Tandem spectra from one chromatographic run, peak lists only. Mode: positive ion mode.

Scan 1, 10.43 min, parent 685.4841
117.0920 -- 30.5,
175.1326 -- 55.3,
190.9049 -- 48.8,
233.1734 -- 18.3,
331.2081 -- 23.0,
371.2402 -- 20.7,
380.7542 -- 17.0,
389.2507 -- 55.1,
409.2680 -- 48.6,
409.7741 -- 20.0,
438.2873 -- 49.5,
438.7873 -- 33.1,
447.2921 -- 100.0,
448.2963 -- 41.9,
467.3116 -- 19.3,
496.3253 -- 26.0,
496.8291 -- 25.4,
505.3370 -- 59.8,
506.3417 -- 36.5,
554.3709 -- 19.9,
563.3757 -- 63.0,
564.3830 -- 25.9,
621.4180 -- 97.6,
622.4217 -- 28.8,
640.4230 -- 17.3,
661.4514 -- 19.5,
679.4667 -- 70.6,
680.4738 -- 31.4

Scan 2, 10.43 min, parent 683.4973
117.0896 -- 43.8,
175.1316 -- 34.8,
190.9039 -- 27.9,
233.1783 -- 30.0,
313.1966 -- 20.1,
371.2411 -- 26.2,
389.2524 -- 93.8,
409.2671 -- 51.4,
409.7690 -- 21.5,
429.2856 -- 21.0,
438.2896 -- 32.5,
447.2959 -- 69.4,
467.3085 -- 20.6,
467.8110 -- 24.0,
496.3300 -- 28.3,
505.3318 -- 61.7,
506.3446 -- 40.0,
525.3563 -- 29.7,
525.8576 -- 32.1,
545.3629 -- 26.1,
554.3732 -- 23.6,
563.3748 -- 79.2,
564.3796 -- 35.7,
612.4133 -- 30.4,
621.4193 -- 93.4,
622.4189 -- 31.8,
679.4681 -- 100.0,
680.4656 -- 29.6

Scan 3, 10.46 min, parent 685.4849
115.0780 -- 28.1,
117.0901 -- 15.5,
175.1330 -- 17.8,
233.1767 -- 25.5,
313.1977 -- 24.2,
332.2125 -- 14.2,
351.2228 -- 15.2,
371.2379 -- 20.6,
380.2460 -- 44.6,
389.2477 -- 47.8,
400.2560 -- 16.9,
409.2655 -- 26.2,
438.2884 -- 28.2,
447.2970 -- 85.5,
448.2928 -- 22.7,
467.3109 -- 45.9,
467.8123 -- 17.2,
496.3290 -- 33.3,
496.8290 -- 14.7,
505.3376 -- 68.1,
506.3343 -- 16.4,
525.3519 -- 40.1,
554.8775 -- 15.7,
563.3792 -- 100.0,
564.3741 -- 21.7,
621.4177 -- 83.8,
679.4637 -- 67.1,
680.4680 -- 36.5

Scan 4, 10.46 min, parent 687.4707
117.0910 -- 9.8,
186.1224 -- 5.7,
233.1758 -- 12.0,
331.2121 -- 7.0,
371.2375 -- 14.9,
380.2444 -- 6.1,
389.2478 -- 22.8,
390.2529 -- 6.3,
409.2647 -- 14.2,
430.2863 -- 5.8,
438.2896 -- 19.7,
438.7983 -- 7.5,
447.2946 -- 28.8,
448.2959 -- 7.6,
467.3106 -- 21.9,
467.8176 -- 5.9,
496.3283 -- 9.8,
496.8317 -- 7.0,
505.3358 -- 12.6,
525.3444 -- 8.0,
563.3806 -- 15.7,
583.8912 -- 6.7,
612.4128 -- 6.2,
621.4225 -- 17.3,
622.4261 -- 5.9,
679.4575 -- 20.7,
680.4701 -- 6.2,
687.4698 -- 100.0

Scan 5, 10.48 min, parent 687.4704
175.1327 -- 7.0,
313.2034 -- 9.7,
331.2124 -- 7.3,
380.2462 -- 6.9,
380.7464 -- 6.9,
389.2574 -- 23.9,
409.2667 -- 8.4,
438.2906 -- 17.8,
447.2903 -- 19.7,
448.2973 -- 10.9,
467.3090 -- 11.5,
467.8179 -- 9.1,
487.3309 -- 10.1,
496.3324 -- 16.4,
496.8329 -- 7.0,
505.3360 -- 24.2,
525.3492 -- 10.8,
525.8582 -- 9.4,
554.3774 -- 8.6,
554.8684 -- 8.6,
563.3769 -- 21.6,
564.3839 -- 7.5,
612.9175 -- 7.7,
621.4249 -- 19.1,
622.4171 -- 13.7,
679.4074 -- 6.4,
679.4630 -- 22.5,
687.4688 -- 100.0

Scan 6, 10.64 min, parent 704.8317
117.0911 -- 42.9,
157.1239 -- 28.6,
175.1332 -- 58.3,
186.1253 -- 29.4,
233.1733 -- 39.6,
313.1999 -- 27.4,
331.2141 -- 28.7,
371.2371 -- 37.9,
380.2461 -- 43.6,
389.2514 -- 95.2,
409.2687 -- 43.5,
438.2869 -- 73.2,
447.2947 -- 83.6,
467.3127 -- 46.2,
496.3338 -- 62.3,
496.8321 -- 30.7,
505.3371 -- 100.0,
525.3520 -- 37.5,
554.3712 -- 31.0,
554.8757 -- 29.8,
563.3810 -- 90.5,
564.3849 -- 27.0,
583.3918 -- 38.5,
621.4194 -- 73.8,
641.4344 -- 27.1,
641.9311 -- 25.7,
679.4639 -- 77.1,
680.4635 -- 36.7

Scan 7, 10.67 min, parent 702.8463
117.0900 -- 40.2,
157.1214 -- 17.9,
175.1328 -- 67.1,
186.1259 -- 17.7,
233.1759 -- 71.0,
313.1999 -- 18.2,
331.2069 -- 24.9,
351.2193 -- 22.5,
371.2408 -- 57.2,
380.2456 -- 28.9,
389.2538 -- 100.0,
409.2633 -- 19.5,
438.2853 -- 57.6,
447.2910 -- 78.2,
448.2920 -- 20.7,
467.3172 -- 38.8,
496.3332 -- 32.0,
505.3355 -- 70.9,
506.3416 -- 18.6,
525.8486 -- 18.5,
554.8781 -- 22.8,
561.3611 -- 16.8,
563.3762 -- 92.5,
564.3747 -- 24.3,
621.4188 -- 88.9,
622.4198 -- 38.2,
679.4644 -- 68.3,
680.4628 -- 41.3

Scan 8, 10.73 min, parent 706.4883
117.0921 -- 26.6,
175.1324 -- 32.1,
233.1757 -- 47.3,
380.2446 -- 26.1,
389.2502 -- 55.1,
409.2643 -- 30.6,
438.2912 -- 38.1,
447.2943 -- 63.1,
467.3098 -- 72.2,
495.2646 -- 88.7,
496.3328 -- 45.0,
505.3371 -- 61.0,
525.3521 -- 52.0,
525.8505 -- 29.6,
551.3294 -- 79.6,
552.3333 -- 34.8,
554.3704 -- 54.7,
563.3753 -- 45.8,
583.3924 -- 33.2,
607.3942 -- 72.7,
612.4059 -- 26.0,
612.9126 -- 29.4,
621.4211 -- 71.8,
641.4431 -- 34.6,
663.4525 -- 52.2,
679.4617 -- 61.9,
680.4642 -- 28.1,
706.4839 -- 100.0

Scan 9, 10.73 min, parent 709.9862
380.2408 -- 18.7,
389.2521 -- 24.2,
409.2669 -- 31.2,
438.2884 -- 32.3,
439.2057 -- 18.5,
447.2945 -- 34.7,
467.3063 -- 33.1,
467.8044 -- 19.4,
495.2647 -- 100.0,
496.2677 -- 36.3,
496.3304 -- 40.5,
496.8247 -- 20.6,
525.3528 -- 29.6,
551.3339 -- 78.4,
552.3294 -- 33.5,
563.3737 -- 20.6,
583.3903 -- 33.2,
607.3907 -- 64.2,
608.3981 -- 37.7,
612.4102 -- 27.7,
621.4212 -- 27.6,
663.4522 -- 58.8,
664.4572 -- 37.8,
679.4565 -- 28.5,
706.4782 -- 26.1,
706.8182 -- 32.0,
707.1562 -- 22.1,
709.9845 -- 93.9

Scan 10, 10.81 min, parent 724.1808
115.0739 -- 34.4,
117.0905 -- 35.3,
157.1201 -- 30.8,
175.1330 -- 23.3,
233.1741 -- 60.4,
313.1933 -- 24.6,
331.2093 -- 27.5,
371.2458 -- 27.3,
389.2519 -- 53.5,
409.2827 -- 25.7,
409.7650 -- 24.0,
438.2871 -- 71.9,
447.2939 -- 85.1,
448.3042 -- 24.0,
467.3028 -- 26.0,
496.3323 -- 70.1,
505.3334 -- 100.0,
525.3554 -- 54.2,
554.3607 -- 26.0,
563.3824 -- 68.8,
574.3756 -- 25.2,
583.3888 -- 49.6,
583.9042 -- 24.3,
621.4219 -- 84.5,
622.4261 -- 30.4,
670.9651 -- 27.8,
679.4595 -- 71.9,
680.4644 -- 46.2

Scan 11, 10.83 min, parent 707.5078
175.1343 -- 23.0,
215.1440 -- 25.8,
233.1729 -- 41.2,
291.2145 -- 23.7,
331.2092 -- 28.8,
380.2473 -- 27.1,
389.2606 -- 30.1,
409.2697 -- 39.2,
429.2823 -- 24.5,
438.2892 -- 48.1,
438.7917 -- 28.4,
447.2938 -- 70.5,
467.3042 -- 41.3,
496.3291 -- 48.2,
505.3356 -- 64.0,
525.3511 -- 100.0,
525.8499 -- 46.1,
554.3708 -- 42.4,
563.3791 -- 39.6,
583.3979 -- 37.5,
583.8947 -- 32.3,
584.3939 -- 26.4,
612.4080 -- 29.5,
621.4192 -- 90.3,
622.4188 -- 23.6,
641.4319 -- 24.5,
641.9330 -- 40.8,
679.4610 -- 62.4

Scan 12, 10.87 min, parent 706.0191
115.0755 -- 31.3,
175.1312 -- 65.0,
233.1720 -- 33.9,
389.2518 -- 62.4,
409.2646 -- 41.6,
438.2862 -- 60.8,
447.2961 -- 100.0,
467.3106 -- 56.4,
473.9740 -- 27.6,
487.3224 -- 28.1,
496.3280 -- 80.0,
496.8332 -- 56.2,
505.3363 -- 64.6,
525.3485 -- 54.4,
525.8504 -- 39.9,
554.3805 -- 34.2,
554.8784 -- 80.9,
555.3669 -- 32.4,
563.3804 -- 69.3,
583.4033 -- 42.1,
583.8931 -- 35.6,
612.4186 -- 50.2,
621.4210 -- 64.6,
622.4247 -- 38.1,
641.4413 -- 42.4,
670.4514 -- 35.8,
670.9622 -- 39.2,
679.4598 -- 56.5

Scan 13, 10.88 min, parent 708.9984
117.0909 -- 55.3,
175.1340 -- 37.7,
371.2391 -- 35.7,
380.2445 -- 47.4,
389.2468 -- 42.4,
409.2642 -- 63.1,
438.2887 -- 100.0,
438.7873 -- 41.4,
447.2905 -- 82.8,
467.3068 -- 71.5,
467.8125 -- 45.5,
496.3295 -- 69.1,
496.8392 -- 32.9,
505.3306 -- 50.5,
525.3439 -- 34.3,
525.8460 -- 37.3,
554.3713 -- 41.8,
563.3730 -- 45.7,
583.3956 -- 40.6,
583.9022 -- 32.5,
612.4108 -- 36.4,
612.9142 -- 29.5,
621.4177 -- 75.6,
622.4234 -- 35.8,
641.4356 -- 32.2,
670.4532 -- 29.9,
679.4647 -- 80.3,
680.4647 -- 49.0

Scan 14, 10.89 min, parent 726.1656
117.0897 -- 21.4,
175.1336 -- 22.0,
186.1240 -- 16.4,
380.2479 -- 28.2,
389.2542 -- 40.0,
409.2646 -- 16.7,
438.2901 -- 22.7,
438.7929 -- 21.6,
439.2940 -- 15.7,
447.2953 -- 37.7,
448.2935 -- 18.6,
467.3093 -- 34.2,
467.8117 -- 16.4,
468.3159 -- 16.8,
496.3271 -- 17.4,
496.8372 -- 18.0,
505.3359 -- 32.1,
506.3389 -- 21.0,
525.3487 -- 14.9,
554.3768 -- 34.5,
563.3763 -- 29.7,
583.3862 -- 23.1,
583.8983 -- 16.5,
621.4191 -- 36.9,
723.9932 -- 16.6,
724.2448 -- 35.3,
724.4918 -- 27.0,
726.1599 -- 100.0

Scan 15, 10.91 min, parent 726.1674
117.0906 -- 29.2,
233.1745 -- 17.7,
244.1665 -- 13.3,
331.2115 -- 13.6,
380.7428 -- 13.1,
389.2515 -- 20.8,
409.2742 -- 27.2,
438.2878 -- 19.3,
447.2942 -- 39.5,
467.3085 -- 20.7,
496.3252 -- 21.1,
496.8341 -- 12.8,
505.3381 -- 24.6,
525.3467 -- 26.6,
554.3790 -- 12.6,
554.8761 -- 13.3,
563.3767 -- 19.6,
564.3769 -- 11.0,
583.3837 -- 11.7,
612.4166 -- 10.6,
612.9177 -- 13.7,
621.4188 -- 25.2,
679.4565 -- 35.3,
680.4705 -- 13.1,
723.9937 -- 36.6,
724.2399 -- 38.5,
724.4968 -- 31.2,
726.1642 -- 100.0

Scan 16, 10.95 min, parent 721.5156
117.0917 -- 52.0,
157.1246 -- 27.1,
175.1340 -- 59.7,
186.1216 -- 23.8,
233.1765 -- 40.6,
291.2136 -- 32.0,
371.2391 -- 27.7,
380.2451 -- 28.3,
389.2484 -- 35.5,
409.2690 -- 45.6,
438.2838 -- 31.2,
438.7892 -- 33.3,
447.2931 -- 100.0,
448.3011 -- 29.8,
467.3060 -- 36.0,
487.3328 -- 26.9,
496.3345 -- 31.8,
505.3347 -- 95.1,
506.3362 -- 28.3,
525.3476 -- 36.9,
525.8531 -- 28.1,
554.3688 -- 38.1,
563.3820 -- 61.4,
612.4160 -- 39.6,
621.4188 -- 60.8,
622.4196 -- 31.7,
670.9574 -- 34.8,
679.4633 -- 64.6

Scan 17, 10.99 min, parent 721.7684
117.0912 -- 51.1,
175.1313 -- 64.8,
186.1259 -- 43.7,
233.1734 -- 48.8,
291.2155 -- 42.0,
313.1991 -- 50.8,
351.2238 -- 45.3,
380.2448 -- 62.9,
389.2528 -- 70.1,
390.2553 -- 39.7,
409.2701 -- 40.7,
447.2909 -- 96.8,
467.3106 -- 67.1,
467.8049 -- 42.6,
496.3317 -- 100.0,
505.3345 -- 65.6,
525.3505 -- 81.5,
554.3848 -- 52.7,
554.8787 -- 42.2,
563.3755 -- 99.4,
564.3846 -- 44.1,
621.4185 -- 49.5,
622.4158 -- 46.1,
641.4322 -- 55.3,
670.4563 -- 43.6,
679.4628 -- 82.1,
680.4656 -- 41.8,
699.4760 -- 39.6

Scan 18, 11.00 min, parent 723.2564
115.0742 -- 30.2,
117.0922 -- 58.4,
175.1313 -- 90.2,
197.1159 -- 32.6,
233.1743 -- 83.8,
291.2131 -- 31.9,
389.2539 -- 68.6,
408.2670 -- 29.9,
409.2712 -- 68.4,
438.2877 -- 56.1,
438.7897 -- 42.6,
447.2943 -- 100.0,
467.3115 -- 38.5,
496.3265 -- 62.8,
505.3357 -- 96.6,
506.3434 -- 31.7,
525.3554 -- 40.3,
525.8547 -- 63.0,
554.3783 -- 56.3,
563.3738 -- 57.0,
583.3920 -- 55.9,
612.4082 -- 44.4,
612.9109 -- 36.5,
621.4236 -- 62.4,
622.4179 -- 32.5,
641.9349 -- 34.4,
679.4604 -- 73.7,
680.4612 -- 30.7

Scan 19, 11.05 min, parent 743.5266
115.0765 -- 56.5,
117.0900 -- 52.2,
175.1330 -- 74.8,
233.1715 -- 47.4,
255.1566 -- 28.2,
313.2050 -- 33.3,
380.2463 -- 38.3,
389.2508 -- 88.4,
409.2695 -- 52.7,
409.7733 -- 29.2,
438.2878 -- 54.1,
438.7899 -- 46.2,
447.2956 -- 98.7,
467.3082 -- 53.9,
505.3407 -- 59.9,
506.3299 -- 37.2,
525.3550 -- 30.1,
554.3802 -- 35.0,
563.3774 -- 60.4,
564.3748 -- 30.3,
583.3856 -- 36.4,
621.4180 -- 99.6,
622.4492 -- 32.1,
670.4550 -- 31.6,
679.4610 -- 100.0,
699.4711 -- 29.5,
737.5048 -- 75.2,
738.5018 -- 56.4

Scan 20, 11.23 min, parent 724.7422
117.0916 -- 59.6,
175.1337 -- 35.9,
186.1239 -- 42.5,
380.2461 -- 48.8,
389.2507 -- 56.8,
409.2686 -- 50.3,
429.2838 -- 38.6,
438.2876 -- 58.1,
438.7912 -- 49.7,
447.2914 -- 75.4,
467.3094 -- 100.0,
487.3244 -- 33.1,
496.3319 -- 64.8,
496.8318 -- 42.3,
505.3357 -- 72.5,
525.3536 -- 83.9,
554.3740 -- 41.2,
554.8738 -- 34.7,
563.3755 -- 66.2,
583.3920 -- 70.9,
583.8922 -- 42.5,
612.4182 -- 34.1,
621.4186 -- 50.3,
622.4294 -- 35.7,
641.9348 -- 33.7,
670.4543 -- 39.5,
679.4590 -- 92.7,
724.7476 -- 76.5

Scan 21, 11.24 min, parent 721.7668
117.0915 -- 35.7,
175.1324 -- 69.8,
186.1231 -- 26.9,
233.1738 -- 59.1,
371.2375 -- 27.7,
389.2534 -- 64.3,
409.2652 -- 59.7,
438.2877 -- 36.8,
447.2914 -- 100.0,
448.2928 -- 29.4,
467.3093 -- 50.7,
467.8095 -- 31.6,
496.3269 -- 45.9,
496.8282 -- 39.0,
505.3333 -- 75.4,
525.3522 -- 61.7,
525.8497 -- 33.4,
554.3719 -- 73.0,
554.8719 -- 34.9,
563.3776 -- 45.6,
583.3909 -- 31.2,
612.4135 -- 47.2,
612.9170 -- 29.2,
621.4172 -- 63.3,
641.4322 -- 42.0,
641.9346 -- 27.3,
670.4583 -- 26.8,
679.4570 -- 67.0

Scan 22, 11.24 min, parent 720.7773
115.0761 -- 34.4,
117.0922 -- 52.7,
175.1327 -- 61.6,
233.1746 -- 61.0,
291.2174 -- 28.1,
331.2086 -- 31.4,
380.2482 -- 29.8,
389.2488 -- 52.6,
409.2670 -- 35.0,
438.2879 -- 79.5,
447.2939 -- 100.0,
448.2946 -- 34.1,
467.3115 -- 56.4,
467.8040 -- 40.4,
496.3322 -- 53.0,
496.8221 -- 26.6,
505.3381 -- 67.1,
525.3549 -- 31.5,
554.3687 -- 48.4,
563.3754 -- 47.0,
583.3893 -- 44.4,
612.4113 -- 30.7,
612.9171 -- 48.0,
621.4178 -- 70.8,
641.4343 -- 29.6,
670.4515 -- 39.5,
679.4550 -- 71.3,
680.4641 -- 31.2

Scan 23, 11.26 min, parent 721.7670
117.0906 -- 57.9,
175.1335 -- 54.8,
233.1749 -- 49.8,
291.2151 -- 43.8,
380.2430 -- 38.6,
389.2524 -- 52.1,
409.2660 -- 41.9,
438.2887 -- 47.8,
447.2929 -- 86.4,
467.3083 -- 67.4,
467.8102 -- 32.4,
496.3265 -- 46.7,
496.8321 -- 39.3,
505.3341 -- 97.8,
525.3462 -- 67.2,
525.8596 -- 55.7,
554.3710 -- 78.3,
554.8691 -- 54.0,
563.3781 -- 90.4,
583.3937 -- 63.5,
612.4162 -- 50.2,
621.4155 -- 91.2,
641.4314 -- 55.8,
641.9273 -- 30.9,
670.4530 -- 36.4,
670.9537 -- 32.6,
679.4624 -- 100.0,
699.4803 -- 33.0

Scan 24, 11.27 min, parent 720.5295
115.0780 -- 29.7,
117.0904 -- 38.7,
157.1204 -- 35.2,
175.1330 -- 55.0,
233.1754 -- 63.1,
291.2159 -- 30.7,
389.2512 -- 51.1,
409.2655 -- 45.5,
437.2820 -- 29.7,
438.2862 -- 63.0,
438.7873 -- 30.1,
447.2934 -- 100.0,
448.2946 -- 38.6,
467.3059 -- 39.1,
496.3332 -- 62.8,
505.3372 -- 90.0,
525.3516 -- 49.4,
525.8525 -- 43.8,
554.3734 -- 53.1,
563.3751 -- 66.1,
583.3962 -- 44.3,
583.8931 -- 42.6,
612.4200 -- 34.3,
621.4178 -- 60.2,
622.4272 -- 37.4,
641.4307 -- 40.2,
670.4545 -- 42.8,
679.4623 -- 94.3

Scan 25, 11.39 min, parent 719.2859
117.0906 -- 69.1,
157.1213 -- 33.7,
175.1329 -- 61.5,
233.1754 -- 68.3,
291.2176 -- 24.5,
380.2468 -- 29.8,
389.2518 -- 54.4,
409.2670 -- 42.1,
409.7672 -- 24.3,
447.2951 -- 100.0,
467.3057 -- 69.7,
496.3304 -- 63.7,
496.8271 -- 22.9,
505.3332 -- 93.7,
525.3488 -- 34.1,
525.8608 -- 27.3,
554.3695 -- 48.8,
563.3795 -- 85.4,
564.3799 -- 31.0,
583.3967 -- 36.7,
583.8983 -- 22.7,
612.4241 -- 29.4,
612.9103 -- 29.2,
621.4202 -- 70.4,
641.4338 -- 29.9,
670.4506 -- 25.7,
679.4602 -- 83.5,
680.4645 -- 24.6

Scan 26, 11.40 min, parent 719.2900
115.0743 -- 40.2,
117.0901 -- 56.7,
175.1346 -- 57.5,
233.1713 -- 62.6,
291.2150 -- 31.8,
389.2511 -- 62.7,
409.2687 -- 61.2,
429.2820 -- 25.0,
438.2872 -- 60.8,
447.2909 -- 88.7,
467.3046 -- 44.3,
467.8051 -- 41.2,
496.3248 -- 38.9,
505.3344 -- 80.3,
506.3346 -- 27.9,
525.3491 -- 47.0,
554.3737 -- 48.5,
563.3758 -- 100.0,
583.3926 -- 43.3,
583.8891 -- 30.6,
612.4001 -- 32.7,
621.4180 -- 85.0,
622.4138 -- 29.6,
641.4338 -- 28.2,
641.9331 -- 26.7,
670.4597 -- 41.3,
679.4620 -- 72.9,
680.4647 -- 25.5

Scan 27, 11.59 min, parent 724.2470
175.1324 -- 23.1,
380.2456 -- 21.3,
389.2464 -- 22.4,
409.2624 -- 21.3,
409.7704 -- 22.4,
438.2849 -- 38.2,
438.7899 -- 18.3,
447.2917 -- 46.5,
467.3103 -- 30.4,
496.3286 -- 30.7,
505.3379 -- 34.9,
506.3340 -- 18.3,
525.3500 -- 47.7,
525.8477 -- 27.0,
554.3711 -- 28.1,
554.8716 -- 25.8,
563.3702 -- 20.2,
564.3801 -- 20.0,
583.3889 -- 27.8,
583.8885 -- 17.9,
612.4081 -- 24.4,
612.9196 -- 19.0,
621.4174 -- 25.5,
622.4198 -- 18.3,
641.4265 -- 19.6,
641.9290 -- 25.5,
679.4608 -- 33.0,
724.2433 -- 100.0

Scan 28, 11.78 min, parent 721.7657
115.0734 -- 39.1,
117.0907 -- 62.7,
175.1322 -- 62.1,
233.1741 -- 46.9,
255.1534 -- 25.4,
331.2055 -- 29.8,
389.2486 -- 83.4,
409.2718 -- 28.7,
438.2875 -- 70.5,
447.2882 -- 100.0,
467.3085 -- 74.6,
496.3252 -- 57.4,
496.8300 -- 28.6,
505.3350 -- 86.6,
506.3429 -- 32.1,
525.3495 -- 43.4,
525.8592 -- 33.6,
554.3687 -- 35.9,
563.3810 -- 68.3,
583.3954 -- 39.9,
583.8861 -- 33.9,
621.4181 -- 42.5,
622.4287 -- 25.8,
641.4345 -- 47.8,
641.9321 -- 31.6,
670.4514 -- 28.6,
679.4591 -- 60.0,
699.4856 -- 26.6

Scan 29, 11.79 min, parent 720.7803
115.0759 -- 22.3,
117.0903 -- 39.7,
157.1232 -- 25.7,
175.1322 -- 33.1,
273.1702 -- 21.0,
331.2108 -- 31.1,
380.2422 -- 39.0,
389.2498 -- 52.7,
438.2891 -- 34.9,
447.2961 -- 100.0,
467.3082 -- 43.0,
467.8119 -- 29.3,
496.3240 -- 52.3,
505.3396 -- 55.0,
525.3468 -- 46.4,
554.3707 -- 30.7,
554.8710 -- 29.1,
555.3707 -- 21.9,
563.3792 -- 43.2,
564.3818 -- 22.0,
583.3985 -- 38.6,
583.8851 -- 21.7,
612.4103 -- 27.3,
612.9188 -- 21.3,
621.4175 -- 75.3,
641.4336 -- 28.3,
679.4641 -- 49.3,
680.4586 -- 28.3

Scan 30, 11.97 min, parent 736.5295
117.0904 -- 42.8,
157.1204 -- 29.3,
175.1336 -- 64.7,
233.1747 -- 45.9,
371.2404 -- 32.6,
380.2478 -- 33.6,
389.2483 -- 32.5,
409.2625 -- 28.3,
429.2842 -- 38.2,
438.2865 -- 39.8,
447.2921 -- 77.4,
467.3092 -- 51.1,
467.8115 -- 55.0,
496.3262 -- 42.7,
505.3319 -- 100.0,
506.3422 -- 25.6,
525.3481 -- 57.3,
525.8500 -- 24.9,
554.3693 -- 48.1,
563.3766 -- 68.8,
583.3917 -- 47.6,
583.8921 -- 37.7,
612.4114 -- 32.3,
621.4194 -- 67.5,
622.4213 -- 30.5,
670.9531 -- 27.2,
679.4589 -- 69.5,
680.4617 -- 34.4

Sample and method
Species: Mus musculus
Acquired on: impact
Extract: methanol-water (1:1)
Material: caecum tissue
Method: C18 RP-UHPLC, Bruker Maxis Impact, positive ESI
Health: healthy
Title: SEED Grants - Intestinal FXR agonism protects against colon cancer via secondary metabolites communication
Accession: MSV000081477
